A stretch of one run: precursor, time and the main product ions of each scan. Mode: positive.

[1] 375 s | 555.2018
-----
189.0510 35
206.0888 39
224.1034 31
248.1303 34
276.1233 34
280.1287 210
281.0694 77
281.1331 70
282.0868 49
297.0444 35
297.1105 1000
298.1124 176
299.0945 76
302.1342 58
310.0704 31
315.1156 73
440.1801 32
469.7915 32
-----

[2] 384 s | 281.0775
-----
91.0551 76
107.0519 138
115.0739 459
149.1290 103
197.0893 114
203.0282 97
221.1139 248
230.0490 79
237.0220 79
250.0802 207
251.0946 86
254.0567 114
255.0567 97
257.1545 121
259.0757 166
262.1227 124
264.9941 121
268.0065 97
269.0677 124
273.0884 83
279.1052 131
281.0762 1000
-----

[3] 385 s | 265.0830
-----
118.9174 65
134.0569 62
134.9372 78
149.1020 72
162.0604 62
182.0793 91
183.0726 65
187.0736 68
190.9615 91
208.0874 101
209.0421 81
216.0802 75
216.9729 62
221.9217 114
227.0503 91
241.0811 91
243.0219 98
243.0935 68
248.0279 68
251.1525 85
255.0620 91
265.0812 1000
-----

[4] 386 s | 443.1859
-----
145.0632 108
157.0640 181
169.0637 89
170.0753 105
171.0794 82
173.9891 57
184.0842 114
187.0390 70
187.0752 70
199.1123 1000
200.1150 122
201.0566 55
203.0693 502
214.0597 63
214.9980 57
218.1165 63
233.0810 158
270.9193 80
314.8357 72
354.1684 93
379.0252 63
420.3298 70
-----

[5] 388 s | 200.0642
-----
116.0623 119
117.0722 131
130.0737 107
134.0255 115
158.0031 397
158.0319 107
158.9466 102
165.0310 131
167.0437 180
167.0881 119
168.0502 107
175.9630 115
176.0142 307
176.0446 164
176.9721 316
177.0549 373
178.9713 115
185.0487 127
185.9881 102
186.0565 1000
197.0584 201
200.0641 471
-----

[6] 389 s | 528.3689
-----
121.0325 45
123.0796 49
175.1199 44
189.0560 50
203.1441 41
243.1020 41
256.1827 41
265.0831 73
267.0670 51
267.0940 107
268.1001 53
274.0703 64
281.0783 47
287.0775 58
288.0917 65
301.1342 42
301.2550 49
311.2387 45
451.3279 53
470.3387 42
488.1353 51
528.3693 1000
-----

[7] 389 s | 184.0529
-----
77.0052 109
97.9680 119
128.0309 65
139.0516 107
141.9561 102
143.0235 65
143.9574 77
152.0302 65
157.0544 79
159.9681 444
161.0403 258
167.0231 77
167.0873 94
169.0567 77
169.1350 87
170.0404 1000
172.9637 84
173.0458 74
178.0548 94
178.2243 74
179.0444 531
182.0569 169
-----

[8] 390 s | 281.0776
-----
114.0894 126
134.0610 150
152.9555 159
153.0550 96
159.0444 96
163.1086 113
178.0748 90
182.0435 90
182.0632 96
189.1109 166
205.0517 93
220.1374 100
222.9574 93
239.9350 86
241.0111 86
245.2258 153
246.0469 136
249.1077 83
267.0841 106
267.1161 100
268.0935 159
281.0806 1000
-----

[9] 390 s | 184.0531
-----
130.9677 108
133.0452 99
141.9570 116
142.0260 129
142.0441 112
144.0642 138
152.0291 220
157.0674 99
159.9717 134
161.0347 1000
161.9655 159
164.0410 121
168.0636 116
170.0415 595
171.0429 121
173.1827 112
175.1615 138
178.0542 306
179.0453 280
180.0219 116
180.0496 216
182.0519 112
-----

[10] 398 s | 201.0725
-----
88.9715 60
115.0553 75
129.0698 70
131.0501 64
140.9609 66
149.1334 55
153.0397 75
159.0677 79
159.1176 55
163.0334 51
169.0500 179
178.0560 1000
178.1499 60
183.0762 96
185.1000 62
186.0628 58
187.0611 459
189.0523 66
190.0660 166
192.0671 154
194.9926 55
199.0667 73
-----

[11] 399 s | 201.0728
-----
115.0515 109
122.9452 64
131.0449 77
145.0576 57
145.0993 102
151.0233 66
155.9773 70
159.0440 118
160.0461 95
162.0434 59
169.0509 80
170.0767 102
171.0488 59
173.0968 95
178.0563 1000
178.2276 89
180.7905 86
187.0631 639
190.0494 77
192.0661 134
197.0676 105
201.0734 575
-----

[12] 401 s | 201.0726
-----
128.9521 55
129.0293 74
129.0670 39
130.0736 37
141.0715 49
148.0411 55
159.0434 109
169.0525 161
169.1354 47
171.0543 52
172.0586 60
176.9778 70
178.0328 111
178.0563 1000
187.0386 37
187.0624 592
188.0683 40
192.0302 47
192.0672 188
194.9884 47
198.0545 60
201.0741 855
-----

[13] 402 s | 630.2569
-----
229.0876 71
245.1176 49
262.0686 42
273.0951 46
282.1012 251
291.1064 578
386.1431 54
394.1422 54
395.1536 1000
395.6536 404
396.1561 131
401.0894 39
403.1427 42
404.1583 251
404.6593 67
406.6646 62
507.1729 52
508.2041 767
508.7047 451
509.2039 148
509.7143 50
510.2001 41
-----

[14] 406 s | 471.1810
-----
175.0385 361
189.0549 684
190.0579 161
203.0693 98
215.0712 127
229.0842 266
243.1008 84
245.1153 110
255.1032 117
269.1147 237
283.1348 160
295.1349 205
297.1477 197
299.2592 82
313.1099 140
322.1148 100
335.1254 86
349.0747 151
363.0905 266
469.1808 279
469.6722 143
471.1804 1000
-----

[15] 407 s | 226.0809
-----
117.9736 66
131.0534 96
147.0422 140
155.0869 154
159.0406 188
165.0658 86
169.0470 68
171.0468 106
175.0383 1000
185.0968 70
187.0384 371
187.0742 98
189.0531 84
194.0607 154
201.0548 102
203.0605 174
211.0727 106
212.0707 166
213.0545 154
213.0735 68
214.0636 164
222.0839 68
-----

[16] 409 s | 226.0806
-----
122.0215 60
131.0491 100
141.0112 60
141.0634 76
147.0421 100
155.0894 102
157.0690 56
159.0407 242
175.0386 1000
177.0410 67
184.9708 118
186.0703 82
187.0383 500
187.0761 135
189.0504 111
201.0546 102
201.0944 58
203.0560 64
203.9386 64
211.0747 102
213.0551 62
214.0613 253
-----

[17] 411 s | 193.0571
-----
121.0296 102
123.1152 92
131.0019 148
135.0376 155
141.0708 95
142.0431 102
152.0371 148
161.0371 521
161.1234 92
167.0159 81
170.0391 750
171.0483 180
171.0984 109
172.0296 180
173.8118 92
174.1477 88
175.0383 81
179.0426 553
184.1859 116
188.9720 109
190.0393 345
193.0569 1000
-----

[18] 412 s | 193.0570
-----
78.9060 101
115.0547 60
124.0321 65
131.0034 131
135.0635 117
148.0872 87
149.0108 74
152.0329 123
161.0345 401
166.1884 84
167.0269 82
170.0418 1000
172.0276 60
178.0543 79
179.0477 316
182.9810 65
183.0771 74
186.0546 90
187.0408 120
189.9668 90
191.0524 60
193.0593 63
-----

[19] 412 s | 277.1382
-----
109.1013 31
131.0005 74
147.0348 42
149.0124 60
156.0371 334
173.0093 33
198.9598 47
219.0588 25
221.0353 45
225.9629 33
234.9568 66
241.0251 25
245.0744 27
247.1057 36
252.9636 29
255.0701 41
257.0713 38
264.0740 74
266.0638 47
273.0755 107
275.0746 139
277.1380 1000
-----

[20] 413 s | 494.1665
-----
249.0557 23
251.0681 333
264.0725 35
265.0829 751
266.0887 116
267.0918 36
373.1797 24
491.1769 68
492.1717 35
494.1638 1000
-----

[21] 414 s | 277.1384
-----
84.9609 61
154.9050 59
168.0401 70
177.0332 55
184.0830 64
188.0780 55
217.0517 70
230.9203 59
234.9460 64
235.0020 100
241.0161 85
254.9413 57
255.0656 68
257.0570 112
257.7838 81
258.0853 59
264.0713 409
265.0588 68
266.0486 74
273.0728 163
275.0701 153
277.1395 1000
-----

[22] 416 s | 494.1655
-----
245.0624 25
251.0655 259
252.0694 51
265.0828 643
266.0874 112
267.0940 34
269.0702 30
274.0593 39
491.1754 30
492.1826 82
494.1647 1000
-----

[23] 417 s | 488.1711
-----
189.0540 68
244.0602 342
245.0634 53
259.0938 25
265.0789 35
272.0552 767
273.0608 142
274.0689 58
470.1604 69
471.1797 180
488.1713 1000
-----

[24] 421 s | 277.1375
-----
81.0724 43
131.0000 63
132.1738 45
143.0106 44
149.0129 113
156.0346 106
176.9996 53
205.0162 44
213.0534 84
221.0299 51
229.0882 65
236.1445 53
239.0382 38
252.9579 43
255.0711 44
258.2839 39
264.0746 376
266.0694 109
269.8082 45
273.0787 46
275.0795 129
277.1386 1000
-----

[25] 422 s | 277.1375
-----
107.0831 114
131.0048 273
147.0273 110
156.0381 114
166.1019 155
166.9908 139
183.0357 127
187.0387 139
213.9203 216
222.1190 163
229.9973 220
234.9496 131
242.9909 110
254.9596 151
258.0781 139
264.0718 943
266.0664 163
266.1007 188
267.0243 110
269.1310 114
275.0739 388
277.1378 1000
-----

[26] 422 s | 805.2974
-----
251.0671 47
265.0817 109
493.1625 1000
494.1652 266
495.1681 57
-----

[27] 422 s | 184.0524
-----
108.9560 237
112.9156 237
124.0344 254
129.0688 228
133.9587 263
141.9372 228
144.0017 290
148.0308 263
150.0268 219
152.0338 263
155.0842 211
156.9694 281
159.9661 351
161.0362 500
161.9660 211
169.0436 307
169.8936 342
170.0434 1000
179.0480 438
179.9928 254
180.0400 324
184.0561 246
-----

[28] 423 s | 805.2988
-----
251.0658 43
265.0835 114
493.1621 1000
494.1655 310
495.1669 33
-----

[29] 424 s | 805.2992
-----
251.0667 42
265.0833 154
266.0858 33
493.1624 1000
494.1656 254
495.1696 50
-----

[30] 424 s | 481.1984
-----
118.0649 21
119.0553 28
165.8140 22
222.0887 34
231.1106 25
240.1012 23
251.0680 361
252.0687 99
253.0735 46
265.0823 235
269.0776 161
270.0817 22
282.0833 20
292.0923 33
314.3426 20
328.1271 27
358.1854 21
409.6558 19
433.1194 22
437.7328 20
443.2146 31
481.2005 1000
-----

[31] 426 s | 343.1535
-----
85.0642 81
163.0728 50
163.1478 119
182.0701 96
183.0756 70
189.0558 343
198.0674 128
199.0399 62
210.0701 111
226.0605 98
231.0988 60
241.0844 1000
242.0873 160
259.0944 568
260.0979 209
281.1552 94
281.6971 50
282.2783 92
325.1428 72
339.0402 50
341.1757 88
343.1547 122
-----

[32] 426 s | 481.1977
-----
105.0355 117
118.0665 72
119.0502 92
121.0276 65
176.9923 69
222.0817 90
229.0889 105
243.1042 65
251.0660 755
252.0705 122
256.0730 77
264.0735 120
265.0804 182
266.0930 60
269.0770 248
273.9808 53
296.1113 63
340.1729 59
352.8749 57
369.1113 57
378.1065 113
481.2000 1000
-----

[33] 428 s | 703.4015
-----
143.0145 441
228.0771 65
229.0868 178
243.1715 354
244.1737 64
245.0730 84
251.0661 76
261.1790 87
263.1713 65
267.0999 70
268.1122 69
299.0990 81
361.2310 95
363.1960 1000
364.1983 332
365.1292 100
365.1957 107
409.3489 84
464.8329 72
610.5596 61
616.7787 59
672.5372 59
-----

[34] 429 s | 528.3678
-----
83.0479 36
100.0744 64
135.1147 43
163.1115 51
187.1489 46
189.1278 45
203.1776 34
229.0863 64
244.0648 43
265.0810 176
266.0850 60
283.1107 42
337.2622 35
397.2750 33
435.3256 37
451.3200 45
452.3254 41
453.3274 54
525.1929 41
526.1540 53
526.1905 55
528.3696 1000
-----

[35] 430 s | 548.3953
-----
131.0860 60
147.1175 109
161.0955 78
173.1043 56
188.1524 56
189.1658 81
229.0844 75
265.2080 56
273.2199 63
311.2404 58
329.2356 56
335.2790 63
335.8198 57
353.2844 77
381.2793 196
399.2896 1000
400.2927 283
453.3406 70
471.3494 456
472.3481 149
493.3202 106
546.2034 78
-----

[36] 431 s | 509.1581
-----
106.0372 41
241.0843 48
251.0685 132
253.0540 53
265.0819 406
266.0856 101
267.0625 135
272.0679 47
273.0607 61
278.0688 44
281.0775 397
282.0847 72
283.2094 41
291.9016 49
292.0900 40
295.9540 40
299.0875 136
394.0698 48
449.1945 42
491.1430 49
507.1799 70
509.1599 1000
-----

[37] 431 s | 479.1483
-----
91.0517 49
105.0321 150
105.0679 67
130.0632 41
135.0422 45
236.1035 112
238.0887 51
240.1360 346
251.0664 1000
252.0723 140
257.0611 56
266.0685 98
269.0782 279
270.0784 64
292.0974 68
313.2746 48
349.0618 39
356.1372 48
358.1508 52
433.2350 50
476.2771 137
477.2758 53
-----

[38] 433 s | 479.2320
-----
105.0341 71
105.0692 148
135.0461 35
222.1282 60
238.1238 33
240.1099 113
240.1381 1000
241.1394 148
251.0674 274
252.0710 84
269.0785 86
358.1815 61
-----

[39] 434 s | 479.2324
-----
105.0703 216
130.0657 55
135.0417 43
157.0984 44
222.1249 58
223.1307 39
229.0824 56
238.0883 52
238.1242 44
240.0994 105
240.1382 1000
241.1405 175
251.0677 508
257.0858 37
266.0775 46
269.0773 132
308.2946 49
339.2885 59
356.1281 93
358.1802 177
359.1796 67
371.1042 104
-----

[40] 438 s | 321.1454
-----
105.0684 114
133.1052 126
140.0111 104
147.0307 123
149.1353 95
158.0257 114
171.0374 104
229.0834 161
266.1823 98
278.0602 205
281.0813 186
284.1801 110
293.1684 104
296.7014 230
299.0823 132
300.9199 110
301.6758 107
302.8751 110
308.6723 110
314.1751 151
319.2278 139
321.1497 1000
-----

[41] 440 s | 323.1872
-----
85.0654 73
103.0067 63
121.0626 224
131.0463 101
151.0271 73
163.8040 82
177.0406 114
187.1068 112
195.0557 147
203.1762 69
205.1212 1000
206.1280 117
258.1054 272
281.0755 344
281.1527 99
288.1335 65
294.0764 69
299.1027 104
305.6788 93
314.1886 168
314.3048 74
323.1908 132
-----

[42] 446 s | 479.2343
-----
105.0339 92
105.0706 117
121.0991 76
148.9967 78
222.1254 81
233.1069 70
236.0442 74
236.1053 77
239.1245 76
240.1367 745
241.1417 120
251.0684 299
264.0762 75
269.0840 144
335.2543 394
336.2619 160
339.2906 233
356.1618 69
358.1743 127
359.1879 116
476.2080 111
477.1328 1000
-----

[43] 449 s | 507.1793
-----
76.0510 38
169.1010 34
175.0385 45
193.0839 35
195.1040 36
246.9988 35
248.0678 37
251.0411 36
257.0683 54
257.1277 38
263.0259 50
264.1362 88
265.0807 349
269.0739 37
281.0787 141
299.0864 45
303.0509 43
365.0442 40
424.0964 42
477.1589 45
505.2337 69
507.1768 1000
-----

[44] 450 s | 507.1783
-----
175.0370 118
203.0691 91
208.1162 88
235.1709 83
243.1181 86
248.1389 101
251.0650 333
259.0420 83
259.0896 128
264.1371 141
265.0836 252
267.0665 96
269.0727 179
281.0785 368
282.0830 144
299.0927 242
392.1218 116
494.7513 88
500.0891 86
504.2703 86
505.2273 249
507.1727 1000
-----

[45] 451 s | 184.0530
-----
113.9622 179
115.0304 138
115.9822 96
143.9338 124
143.9983 106
146.0172 110
152.0317 106
161.0371 587
161.9677 96
162.1982 119
163.0033 96
163.0326 138
163.1168 128
170.0426 1000
170.0900 101
172.9729 206
174.9849 151
177.9832 161
179.0468 752
179.9758 170
181.9757 183
182.0525 509
-----

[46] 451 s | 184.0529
-----
97.9701 89
127.0481 136
136.9528 76
139.9633 99
140.0557 79
141.9601 212
142.9870 76
152.0316 89
156.0725 106
159.9684 358
160.0354 93
161.0332 99
169.1574 70
170.0056 113
170.0397 1000
173.0484 86
175.0437 106
176.0630 96
177.9576 86
179.0461 229
181.7781 99
181.9369 89
-----

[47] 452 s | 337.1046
-----
91.0588 41
115.0177 47
133.0991 68
145.1039 52
201.1642 81
213.9239 44
215.1396 57
217.0783 43
231.9379 46
233.1909 46
236.0665 65
267.1563 60
268.1208 52
283.8946 51
285.1035 43
295.1401 73
297.9280 65
315.6891 55
321.9110 44
335.1258 76
335.2583 179
337.1035 1000
-----

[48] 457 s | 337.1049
-----
107.0663 83
133.1016 86
162.1347 80
175.0398 140
189.0533 86
215.0290 107
243.8752 128
270.1833 101
273.1508 98
280.1472 98
294.1686 110
300.9041 80
303.0489 134
306.2844 119
309.1821 80
313.0471 83
316.1107 140
319.1259 107
323.0985 116
326.6995 107
335.2607 196
337.1061 1000
-----

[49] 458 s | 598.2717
-----
105.0336 137
105.0687 47
119.0488 275
210.1289 132
220.1121 330
222.0905 233
222.1259 93
223.0955 75
238.1222 738
239.1272 93
240.1024 71
240.1366 82
256.1303 186
328.1717 147
337.1013 82
338.1058 69
356.1262 46
356.1646 653
357.1733 137
477.2183 1000
478.2198 333
596.2159 46
-----

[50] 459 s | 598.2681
-----
105.0380 93
119.0483 324
175.0397 97
210.1273 153
220.1087 153
222.0909 375
222.1290 130
238.1225 1000
239.1250 284
240.1024 216
240.1392 133
250.1222 87
256.1317 309
257.1317 104
273.0703 111
329.1774 91
337.1100 97
339.1535 105
356.1652 807
357.1674 206
477.2193 952
478.2215 445
-----

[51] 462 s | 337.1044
-----
107.0885 63
117.0722 68
131.0873 86
133.0926 63
134.0585 101
135.0648 73
147.0814 73
213.0522 65
215.0686 81
251.1097 65
266.0835 68
278.8624 63
280.0782 63
289.1539 65
299.1098 156
304.0386 63
314.6898 76
315.1972 149
326.0819 103
335.1970 83
335.2549 111
337.1026 1000
-----

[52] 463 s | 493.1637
-----
159.0814 72
186.0629 59
189.0565 58
196.1242 54
231.0908 51
239.2424 53
243.1024 64
257.9253 56
258.0964 77
265.0827 855
266.0867 209
267.0988 99
271.2828 77
299.0772 67
309.1508 67
320.8541 53
352.8811 54
366.1128 59
376.1167 135
404.0495 58
421.1682 54
493.1654 1000
-----

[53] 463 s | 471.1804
-----
107.0478 166
131.0495 217
159.0425 115
175.0380 249
175.0852 127
175.1095 361
179.0942 120
183.0816 107
185.0602 132
189.0488 354
213.0518 320
229.0850 1000
234.1514 273
239.0699 129
240.0714 102
243.0999 198
244.1028 149
253.0809 146
266.0658 132
281.1142 98
415.1155 427
471.1786 173
-----

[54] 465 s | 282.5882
-----
155.0844 45
168.0459 46
177.0486 41
182.0718 46
189.0517 59
210.0675 45
211.0707 37
225.0895 70
262.0759 308
271.0804 1000
272.0819 109
280.0844 345
281.0832 34
-----

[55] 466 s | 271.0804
-----
115.0517 24
155.0732 24
156.0414 31
159.0421 43
168.0533 33
183.0802 28
189.9542 29
203.0723 35
209.0582 66
210.0674 67
217.0843 30
219.0634 25
244.7855 29
249.0744 38
250.1076 66
251.0647 30
251.7963 34
261.9826 28
262.0746 357
262.2190 29
263.0812 32
271.0796 1000
-----

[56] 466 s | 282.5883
-----
131.0492 31
168.0425 75
177.0496 57
182.0692 48
186.0546 46
189.0544 41
210.0660 47
225.0902 53
262.0748 302
271.0313 33
271.0800 1000
272.0833 94
273.0773 36
280.0854 486
281.0849 72
-----

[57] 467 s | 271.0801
-----
156.0909 37
159.0102 36
164.0652 36
165.0717 48
166.0770 36
175.9831 40
177.0491 65
182.0687 35
183.0784 45
183.8653 31
189.0547 44
197.0964 32
210.0691 44
211.0671 53
225.0916 112
227.0709 32
227.0898 35
241.0500 37
243.0980 48
252.7753 37
262.0746 379
271.0807 1000
-----

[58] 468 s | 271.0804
-----
83.0351 42
157.0343 42
165.0746 50
167.0848 46
168.0416 144
181.0680 42
182.0701 52
183.0808 58
185.0578 55
185.9991 43
199.0511 39
210.0651 90
225.0874 57
244.0298 42
246.0259 47
249.0650 44
255.0624 67
262.0765 427
262.2411 42
264.0730 46
266.0481 41
271.0809 1000
-----

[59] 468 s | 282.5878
-----
155.0850 40
168.0470 33
177.0460 35
183.0792 49
189.0536 109
209.0585 31
210.0658 90
225.0898 48
243.1047 32
262.0758 383
265.0613 42
271.0804 1000
272.0856 68
273.0761 72
280.0853 513
281.0851 30
-----

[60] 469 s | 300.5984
-----
155.0847 49
181.0622 57
189.0519 40
197.0958 52
198.1073 32
209.0551 41
210.0643 55
211.0754 47
225.0903 79
253.0540 36
262.0737 399
271.0801 399
271.3077 36
274.0674 33
280.0864 639
280.8197 34
281.0781 34
288.0674 33
289.0905 1000
290.0822 34
292.1031 33
298.0862 68
-----

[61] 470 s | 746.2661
-----
189.0542 44
225.0878 63
262.0750 424
263.0754 46
265.0869 34
271.0804 288
280.0851 275
289.0929 49
383.1230 284
385.1140 32
392.1259 232
393.1324 49
504.1036 38
504.1697 1000
504.6742 559
505.1726 214
505.6713 66
507.1810 177
513.1669 56
746.2667 568
-----

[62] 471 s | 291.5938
-----
152.0596 53
168.0411 88
171.0426 59
180.0470 64
183.0794 59
210.0669 79
211.0669 92
225.0926 59
249.0641 55
251.0703 129
262.0740 398
263.0749 64
269.0282 52
271.0783 341
271.7570 63
272.7553 59
278.3261 52
280.0858 481
280.8223 66
281.0803 98
283.7940 53
289.0900 1000
-----

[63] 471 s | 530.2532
-----
131.0484 145
189.0556 694
190.0557 64
199.0400 73
203.0707 246
229.0850 221
243.0594 79
255.1008 242
258.0755 239
259.0804 102
269.1077 65
283.1344 229
284.1406 65
286.0726 393
287.0762 199
288.0834 104
377.1085 67
485.1935 1000
486.1974 414
487.2010 93
528.1642 785
528.2240 77
-----

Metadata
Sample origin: Citrus sinensis
Acquired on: maXis 4G
Preparation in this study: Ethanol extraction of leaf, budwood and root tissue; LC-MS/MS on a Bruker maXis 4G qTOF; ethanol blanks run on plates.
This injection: setting: orchard grove; disease rating: 1.5; strain: Parson Brown scion; health: Survivor; genotype: rootstock Sour Orange; material: Roots; extract: ethanol
Dataset: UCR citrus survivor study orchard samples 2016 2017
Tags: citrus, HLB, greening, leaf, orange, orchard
